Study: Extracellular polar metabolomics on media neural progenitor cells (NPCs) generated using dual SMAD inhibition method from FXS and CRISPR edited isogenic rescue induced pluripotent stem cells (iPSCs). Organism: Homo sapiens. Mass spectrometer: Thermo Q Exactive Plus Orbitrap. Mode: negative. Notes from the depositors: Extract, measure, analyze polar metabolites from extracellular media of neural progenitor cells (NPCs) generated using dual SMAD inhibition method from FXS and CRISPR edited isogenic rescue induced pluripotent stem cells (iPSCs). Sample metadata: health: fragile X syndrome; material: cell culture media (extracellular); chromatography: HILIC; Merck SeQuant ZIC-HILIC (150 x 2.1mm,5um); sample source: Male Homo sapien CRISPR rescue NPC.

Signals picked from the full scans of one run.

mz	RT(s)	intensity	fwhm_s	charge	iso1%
182.046	142	1.9e5	9	-	-
155.035	142	1.9e5	20	-	-
201.089	142	1.8e5	10	-	-
185.046	142	1.7e5	19	-	-
149.035	142	1.7e5	16	-	-
176.082	142	1.6e5	19	-	-
203.057	142	1.6e5	22	-	-
188.093	142	1.6e5	12	-	-
158.035	142	1.5e5	20	-	-
140.045	142	1.5e5	17	-	-
95.060	142	1.4e5	7	-	-
97.003	142	1.4e5	19	-	-
108.032	142	1.3e5	10	-	-
104.024	142	1.3e5	19	-	-
122.071	142	1.3e5	22	-	-
172.051	142	1.2e5	17	-	-
117.045	142	1.2e5	19	-	-
170.046	142	1.2e5	19	-	-
218.104	142	1.2e5	7	-	-
238.085	142	1.1e5	4	-	-
155.045	142	1.1e5	17	-	-
137.071	142	1.1e5	46	-	-
123.030	142	1.1e5	9	-	-
222.078	142	1.1e5	4	-	-
79.029	142	1.1e5	6	-	-
146.046	142	1.0e5	9	-	-
178.073	142	1.0e5	6	-	-
149.082	142	1.0e5	13	-	-
153.066	142	9.7e4	26	-	-
181.051	142	9.5e4	6	-	-
149.071	142	9.5e4	19	-	-
241.121	142	9.0e4	4	-	-
227.068	142	8.8e4	4	-	-
258.100	142	8.3e4	4	-	-
194.939	142	8.2e4	17	-	-
187.097	142	8.1e4	22	-	-
234.099	142	8.1e4	7	-	-
123.066	142	7.9e4	16	-	-
231.100	142	7.5e4	6	-	-
281.116	142	7.3e4	4	-	-
168.049	142	7.0e4	14	-	-
227.093	142	7.0e4	10	-	-
239.068	142	6.8e4	4	-	-
141.029	142	6.6e4	9	-	-
245.115	142	6.6e4	4	-	-
273.111	142	6.5e4	4	-	-
272.884	142	6.4e4	13	-	-
280.095	142	6.1e4	4	-	-
246.063	142	6.0e4	4	-	-
226.092	142	5.9e4	4	-	-
243.088	142	5.8e4	6	-	-
225.077	142	5.8e4	6	-	-
221.068	142	5.8e4	7	-	-
231.124	142	1.8e5	6	1	9
514.285	142	6.5e4	10	1	35
243.124	144	6.0e4	6	-	-
379.140	144	6.0e4	6	-	-
118.897	145	7.1e5	9	-	-
116.901	145	6.8e5	7	-	-
115.075	145	6.2e5	9	-	-
157.086	145	1.5e5	12	-	-
127.039	145	9.7e4	14	-	-
281.161	145	6.2e4	7	-	-
118.896	146	1.6e5	6	-	-
338.245	146	7.1e4	6	1	13
108.901	148	5.3e5	13	-	-
116.865	148	3.1e5	10	-	-
118.861	148	2.9e5	10	-	-
118.915	148	2.6e5	9	-	-
116.918	148	2.4e5	9	-	-
346.780	148	9.5e4	16	-	-
160.830	148	8.3e4	8	-	-
226.010	148	6.5e4	4	-	-
118.898	149	7.0e5	6	-	-
110.898	149	4.0e5	11	-	-
160.902	149	3.5e5	6	-	-
164.897	149	3.4e5	13	-	-
162.899	149	2.5e5	14	-	-
510.669	149	2.4e5	11	-	-
472.819	149	1.0e5	13	-	-
118.944	151	4.2e5	10	-	-
191.093	151	2.0e5	6	-	-
144.030	151	1.9e5	6	-	-
96.921	151	1.9e5	14	-	-
139.050	151	1.8e5	36	-	-
228.888	151	1.3e5	18	-	-
72.992	151	1.1e5	7	-	-
329.946	151	1.1e5	4	-	-
241.120	151	8.5e4	4	-	-
233.104	151	7.1e4	4	-	-
229.120	151	7.0e4	4	-	-
348.777	151	7.0e4	14	-	-
696.552	151	6.9e4	11	-	-
305.127	151	6.4e4	4	-	-
352.962	151	5.9e4	4	-	-
262.819	151	9.1e4	11	-	-
474.816	151	7.8e4	14	1	19
99.007	152	3.9e5	17	-	-
162.886	152	3.5e5	10	-	-
508.672	152	1.7e5	12	1	19
